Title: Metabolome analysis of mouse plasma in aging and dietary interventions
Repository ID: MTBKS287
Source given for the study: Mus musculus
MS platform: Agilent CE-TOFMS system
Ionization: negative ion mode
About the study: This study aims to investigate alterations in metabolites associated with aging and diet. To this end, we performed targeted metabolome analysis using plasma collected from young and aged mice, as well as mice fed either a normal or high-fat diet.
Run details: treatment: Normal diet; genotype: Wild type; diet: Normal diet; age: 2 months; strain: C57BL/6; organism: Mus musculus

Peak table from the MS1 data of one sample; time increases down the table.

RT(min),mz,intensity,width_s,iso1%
11.91,58.803,4.4e3,6,-
11.91,121.330,2.1e3,5,-
11.91,61.733,1.7e3,7,-
11.92,207.011,1.8e3,7,-
11.92,61.829,1.8e3,6,-
11.93,682.017,4.1e3,19,-
11.93,61.847,1.6e3,7,-
11.95,61.628,1.8e3,5,-
11.97,62.028,2.5e3,5,-
11.97,118.072,2.0e3,5,-
11.98,92.147,8.2e3,4,-
11.98,92.191,3.8e3,16,-
11.98,60.890,2.6e3,4,-
11.98,124.035,1.9e3,9,-
11.99,59.979,1.3e4,5,-
11.99,144.995,1.6e3,5,-
12.00,60.469,4.3e3,5,-
12.01,58.847,4.3e3,7,-
12.01,58.812,4.2e3,5,-
12.01,91.037,1.7e3,3,-
12.02,152.060,1.6e3,34,-
12.03,60.609,3.8e3,6,-
12.03,122.042,2.7e3,6,-
12.03,121.368,2.2e3,7,-
12.05,118.363,2.3e3,5,-
12.05,123.993,2.0e3,7,-
12.07,61.186,2.5e3,5,-
12.07,121.419,2.0e3,7,-
12.07,92.554,1.6e3,4,-
12.08,120.594,3.9e3,7,-
12.08,120.626,3.6e3,5,-
12.08,121.638,1.7e3,4,-
12.09,60.112,9.3e3,5,-
12.09,120.984,2.7e3,8,-
12.09,121.343,2.2e3,5,-
12.09,134.044,2.1e3,27,-
12.09,121.522,1.9e3,5,-
12.10,123.990,1.9e3,6,-
12.11,92.133,8.1e3,7,-
12.11,119.988,7.0e3,10,-
12.11,92.359,2.4e3,4,-
12.11,121.292,2.4e3,3,-
12.11,121.253,2.2e3,5,-
12.11,91.035,1.8e3,10,-
12.11,194.988,1.6e3,15,-
12.12,92.191,4.1e3,5,-
12.12,61.336,2.1e3,6,-
12.13,118.097,2.1e3,8,-
12.13,75.980,2.1e3,79,-
12.15,209.031,2.7e3,3,-
12.15,121.933,1.6e3,11,-
12.16,61.555,1.8e3,6,-
12.18,194.984,1.7e3,19,-
12.19,60.596,3.7e3,5,-
12.20,59.626,1.6e4,9,-
12.20,60.121,9.4e3,8,-
12.20,59.955,7.7e3,4,-
12.20,58.942,4.8e3,5,-
12.20,118.971,1.8e3,6,-
12.21,119.854,9.1e3,5,-
12.21,119.963,7.1e3,6,-
12.21,58.892,4.3e3,5,-
12.21,137.048,1.7e3,43,-
12.22,118.224,2.3e3,5,-
12.22,144.996,1.5e3,14,-
12.23,120.473,4.4e3,4,-
12.25,59.950,7.8e3,7,-
12.25,92.163,4.4e3,9,-
12.25,92.191,3.8e3,5,-
12.26,58.883,4.2e3,3,-
12.26,61.090,3.5e3,23,-
12.26,61.838,1.5e3,7,-
12.27,61.281,2.3e3,3,-
12.27,61.811,1.5e3,5,-
12.28,92.132,8.0e3,9,-
12.28,60.166,7.2e3,20,-
12.28,118.705,1.8e3,7,-
12.29,152.059,1.7e3,11,-
12.30,122.037,2.7e3,7,-
12.31,174.988,1.2e4,4,-
12.31,68.998,4.8e3,3,-
12.31,118.299,2.3e3,9,-
12.31,61.409,2.0e3,5,-
12.32,121.702,1.6e3,9,-
12.32,122.112,1.5e3,8,-
12.34,60.148,7.5e3,3,-
12.34,61.149,2.6e3,6,-
12.36,60.093,1.1e4,61,-
12.36,75.980,2.0e3,16,-
12.38,61.436,1.9e3,3,-
12.38,61.509,1.9e3,10,-
12.38,118.717,1.7e3,4,-
12.39,59.648,1.5e4,6,-
12.39,91.035,1.7e3,8,-
12.39,77.024,1.7e3,16,-
12.40,60.655,3.4e3,7,-
12.40,120.991,2.8e3,9,-
12.40,61.181,2.6e3,6,-
12.41,59.983,1.4e4,39,-
12.41,120.173,8.3e3,12,-
12.41,119.982,7.3e3,9,-
12.41,60.881,2.9e3,5,-
12.42,62.028,2.5e3,16,-
12.42,92.448,1.8e3,8,-
12.44,92.133,8.0e3,13,-
12.44,58.714,4.1e3,5,-
12.44,188.057,1.6e3,6,-
12.45,120.408,4.9e3,9,-
12.46,120.447,4.6e3,5,-
12.46,60.528,4.4e3,6,-
12.46,121.323,2.2e3,5,-
12.47,92.191,3.8e3,9,-
12.47,61.902,1.5e3,5,-
12.48,59.955,7.7e3,3,-
12.48,120.562,4.0e3,9,-
12.48,92.336,2.5e3,11,-
12.48,152.064,1.9e3,7,-
12.49,120.958,2.7e3,6,-
12.49,118.198,2.2e3,7,-
12.50,121.144,2.9e3,3,-
12.52,60.184,7.0e3,58,-
12.52,194.989,1.9e3,23,-
12.54,124.036,1.9e3,7,-
12.55,59.979,1.3e4,9,-
12.55,60.437,4.6e3,7,-
12.56,61.113,2.9e3,4,-
12.56,118.527,2.0e3,7,-
12.56,75.983,1.7e3,6,-
12.57,60.745,3.2e3,3,-
12.57,118.553,2.0e3,3,-
12.58,61.090,3.2e3,3,-
12.58,61.263,2.3e3,7,-
12.60,152.059,1.7e3,42,-
12.61,58.838,4.3e3,5,-
12.61,120.914,2.8e3,5,-
12.61,121.753,1.6e3,12,-
12.62,60.786,3.0e3,7,-
12.62,118.870,1.7e3,5,-
12.64,58.941,5.0e3,11,-
12.64,118.971,1.9e3,7,-
12.65,61.546,1.9e3,3,-
12.66,137.048,1.8e3,8,-
12.67,60.112,8.9e3,5,-
12.67,92.132,8.0e3,6,-
12.67,60.854,2.9e3,8,-
12.67,123.990,2.3e3,12,-
12.67,118.439,2.2e3,6,-
12.69,92.191,3.8e3,12,-
12.69,60.809,2.9e3,4,-
12.69,121.355,2.2e3,6,-
12.70,60.546,4.1e3,13,-
12.70,120.523,4.0e3,9,-
12.70,61.090,3.0e3,6,-
12.70,118.343,2.2e3,8,-
12.70,75.980,2.0e3,8,-
12.71,119.771,1.0e4,7,-
12.71,60.144,7.6e3,6,-
12.71,60.378,4.9e3,5,-
12.71,58.968,4.7e3,5,-
12.72,120.850,3.0e3,5,-
12.72,121.817,1.5e3,13,-
12.74,61.117,2.8e3,5,-
12.74,134.044,2.5e3,47,-
12.76,119.988,7.1e3,8,-
12.76,60.446,4.4e3,4,-
12.77,137.048,1.8e3,61,-
12.78,120.173,8.0e3,5,-
12.78,60.573,3.9e3,5,-
12.79,61.756,1.6e3,5,-
12.80,59.653,1.5e4,9,-
12.80,59.941,8.1e3,8,-
12.80,118.812,1.8e3,4,-
12.81,121.272,2.3e3,6,-
12.83,92.263,2.8e3,8,-
12.83,121.227,2.5e3,6,-
12.83,61.701,1.6e3,3,-
12.84,119.975,6.9e3,4,-
12.85,61.090,3.2e3,5,-
12.86,121.394,2.1e3,5,-
12.88,121.176,2.8e3,5,-
12.88,61.327,2.2e3,7,-
12.88,61.742,1.5e3,4,-
12.89,92.275,2.8e3,6,-
12.90,60.234,6.4e3,7,-
12.90,75.980,2.1e3,118,-
12.91,60.705,3.4e3,6,-
12.91,60.909,2.7e3,7,-
12.91,120.991,2.5e3,9,-
12.91,123.989,2.1e3,10,-
12.93,144.991,1.5e3,6,-
12.94,60.094,1.1e4,4,-
12.94,58.651,4.0e3,8,-
12.94,60.822,2.9e3,5,-
12.94,106.022,1.9e3,22,-
12.95,60.117,9.5e3,7,-
12.95,134.047,2.2e3,7,-
12.97,59.788,1.1e4,7,-
12.97,60.144,7.4e3,7,-
12.97,58.669,4.2e3,5,-
12.97,121.548,1.9e3,9,-
12.97,61.601,1.8e3,7,-
12.98,119.931,7.5e3,6,-
12.98,120.402,5.0e3,4,-
12.98,58.910,4.3e3,5,-
12.98,61.163,2.7e3,9,-
12.98,118.933,2.1e3,9,-
12.99,60.166,7.3e3,39,-
12.99,61.136,2.6e3,7,-
12.99,61.870,1.5e3,6,-
13.00,171.009,8.4e3,4,-
13.00,121.586,1.8e3,13,-
13.00,118.009,1.8e3,5,-
13.01,120.358,5.4e3,9,-
13.01,122.037,3.0e3,5,-
13.01,118.325,2.1e3,10,-
13.03,59.983,1.3e4,15,-
13.03,60.121,9.1e3,6,-
13.03,120.173,8.2e3,8,-
13.03,58.865,4.3e3,4,-
13.03,118.844,1.8e3,5,-
13.04,120.824,3.2e3,5,-
13.05,119.988,6.7e3,6,-
13.05,121.137,3.0e3,8,-
13.06,58.883,4.3e3,13,-
13.06,94.018,3.3e3,9,-
13.06,60.700,3.2e3,6,-
13.06,123.990,1.9e3,3,-
13.06,118.895,1.8e3,7,-
13.07,61.843,1.5e3,6,-
13.08,60.745,3.0e3,7,-
13.09,58.696,4.4e3,6,-
13.09,120.549,4.0e3,5,-
13.09,61.664,1.7e3,4,-
13.10,91.004,4.6e3,109,-
13.10,60.895,2.8e3,5,-
13.10,124.040,1.8e3,10,-
13.11,60.342,5.2e3,5,-
13.11,58.843,4.3e3,11,-
13.11,58.914,4.1e3,7,-
13.11,121.702,1.7e3,5,-
13.13,194.984,1.5e3,9,-
13.16,120.345,5.4e3,5,-
13.16,61.304,2.3e3,5,-
13.17,59.761,1.2e4,6,-
13.17,118.060,1.9e3,5,-
13.18,59.983,1.3e4,8,-
13.18,118.971,1.9e3,8,-
13.18,682.031,1.7e3,3,-
13.19,61.989,8.0e3,156,-
13.19,58.714,4.1e3,6,-
13.19,61.281,2.2e3,6,-
13.21,59.608,1.6e4,8,-
13.21,59.756,1.2e4,10,-
13.21,92.162,4.4e3,8,-
13.21,61.090,3.3e3,20,-
13.21,152.064,1.5e3,15,-
13.21,96.974,1.5e3,25,-
13.23,121.843,1.6e3,4,-
13.25,60.207,6.8e3,5,-
13.25,60.922,2.6e3,5,-
13.25,121.882,1.5e3,5,-
13.27,92.133,7.9e3,18,-
13.27,94.015,4.3e3,86,-
13.27,60.609,3.9e3,6,-
13.28,120.307,5.6e3,5,-
13.28,58.972,4.7e3,5,-
13.28,61.190,2.5e3,8,-
13.28,121.227,2.4e3,5,-
13.28,91.035,2.1e3,6,-
13.29,106.025,1.9e3,9,-
13.29,682.021,1.8e3,10,-
13.31,58.883,4.4e3,6,-
13.31,92.246,3.1e3,7,-
13.31,61.113,2.9e3,11,-
13.31,121.176,2.8e3,5,-
13.31,123.994,2.1e3,14,-
13.33,59.891,8.5e3,5,-
13.34,92.132,8.0e3,6,-
13.34,121.329,2.4e3,5,-
13.35,120.173,8.1e3,5,-
13.38,60.555,3.9e3,3,-
13.38,121.670,1.7e3,5,-
13.40,120.805,3.1e3,9,-
13.40,120.856,2.9e3,7,-
13.40,121.311,2.4e3,5,-
13.43,120.894,2.8e3,5,-
13.44,58.794,4.4e3,8,-
13.44,118.578,1.9e3,7,-
13.44,117.985,1.9e3,3,-
13.45,60.130,9.2e3,6,-
13.45,92.314,2.4e3,5,-
13.46,120.703,3.4e3,11,-
13.46,61.236,2.4e3,7,-
13.46,118.148,2.3e3,7,-
13.46,123.990,2.3e3,13,-
13.46,118.958,1.7e3,9,-
13.47,121.503,2.1e3,5,-
13.48,119.937,7.9e3,6,-
13.48,58.883,4.4e3,6,-
13.48,61.491,2.0e3,7,-
13.49,120.754,3.1e3,5,-
13.52,121.143,2.9e3,7,-
13.52,60.854,2.8e3,3,-
13.53,59.896,8.6e3,5,-
13.53,60.347,5.3e3,5,-
13.53,58.937,5.1e3,6,-
13.53,92.425,2.0e3,7,-
13.54,60.618,3.6e3,5,-
13.54,60.827,2.7e3,8,-
13.54,118.666,1.9e3,5,-
13.54,77.023,1.8e3,17,-
13.55,120.498,4.3e3,5,-
13.55,58.705,4.2e3,5,-
13.55,58.678,4.1e3,8,-
13.55,682.022,1.8e3,21,-
13.55,121.676,1.7e3,7,-
13.55,152.060,1.5e3,21,-
13.56,120.460,4.5e3,5,-
13.56,121.176,2.7e3,9,-
13.56,96.974,1.8e3,54,-
13.57,59.983,1.3e4,11,-
13.57,60.496,4.0e3,7,-
13.57,61.390,2.1e3,6,-
13.57,92.526,1.6e3,6,-
13.58,61.163,2.5e3,7,-
13.60,60.546,4.0e3,5,-
13.63,119.988,6.7e3,5,-
13.63,94.015,3.9e3,74,-
13.63,120.920,2.8e3,4,-
13.63,121.573,1.8e3,7,-
13.64,134.044,2.3e3,13,-
13.66,59.979,1.3e4,6,-
13.66,92.133,8.1e3,6,-
13.66,92.191,3.9e3,11,-
13.66,92.363,2.2e3,4,-
13.66,118.236,2.1e3,6,-
13.67,60.093,1.1e4,57,-
13.67,118.927,1.9e3,9,-
13.68,61.090,3.3e3,5,-
13.68,60.772,3.1e3,8,-
13.68,61.140,2.6e3,7,-
13.68,118.097,2.0e3,6,-
13.68,194.989,1.6e3,19,-
13.69,137.043,1.6e3,19,-
13.70,121.278,2.3e3,8,-
13.70,123.994,1.8e3,8,-
13.70,124.035,1.7e3,12,-
13.72,119.835,9.2e3,4,-
13.72,60.121,9.1e3,4,-
13.73,60.184,7.2e3,35,-
13.73,62.028,2.3e3,6,-
13.73,118.895,1.9e3,8,-
13.73,121.708,1.6e3,5,-
13.74,229.013,1.4e4,3,-
13.74,120.243,6.1e3,6,-
13.74,60.383,4.8e3,4,-
13.76,92.162,7.2e3,6,-
13.76,120.447,4.5e3,6,-
13.76,60.523,4.1e3,4,-
13.76,120.805,3.0e3,6,-
13.76,101.026,1.7e3,15,-
13.76,73.030,1.6e3,319,-
13.78,172.993,1.2e4,3,-
13.78,58.914,4.3e3,3,-
13.78,186.041,2.5e3,11,-
13.78,58.471,1.9e3,5,-
13.79,187.040,7.7e3,14,-
13.79,710.050,5.5e3,17,-
13.80,89.233,4.6e3,4,-
13.82,59.648,1.4e4,6,-
13.82,89.640,1.6e3,6,-
13.83,60.113,8.7e3,5,-
13.83,89.530,1.9e3,9,-
13.83,61.596,1.6e3,5,-
13.84,135.032,3.0e3,19,-
13.84,60.909,2.5e3,6,-
13.85,60.256,5.7e3,5,-
13.85,61.309,2.0e3,6,-
13.86,89.410,2.6e3,4,-
13.87,118.451,2.1e3,9,-
13.88,59.887,8.4e3,3,-
13.88,92.133,8.1e3,12,-
13.89,119.969,6.9e3,7,-
13.89,121.253,2.7e3,5,-
13.91,60.130,8.8e3,7,-
13.91,134.043,2.1e3,9,-
13.91,118.117,2.0e3,9,-
13.93,60.474,4.2e3,4,-
13.93,58.651,4.0e3,9,-
13.93,121.817,1.6e3,8,-
13.93,137.048,1.6e3,10,-
13.94,92.515,1.6e3,12,-
13.97,61.372,1.9e3,7,-
13.97,121.535,1.8e3,5,-
13.98,120.243,6.1e3,5,-
13.99,120.173,7.8e3,12,-
14.01,61.090,3.3e3,9,-
14.02,120.907,2.6e3,4,-
14.03,60.682,3.3e3,5,-
14.03,62.028,2.4e3,6,-
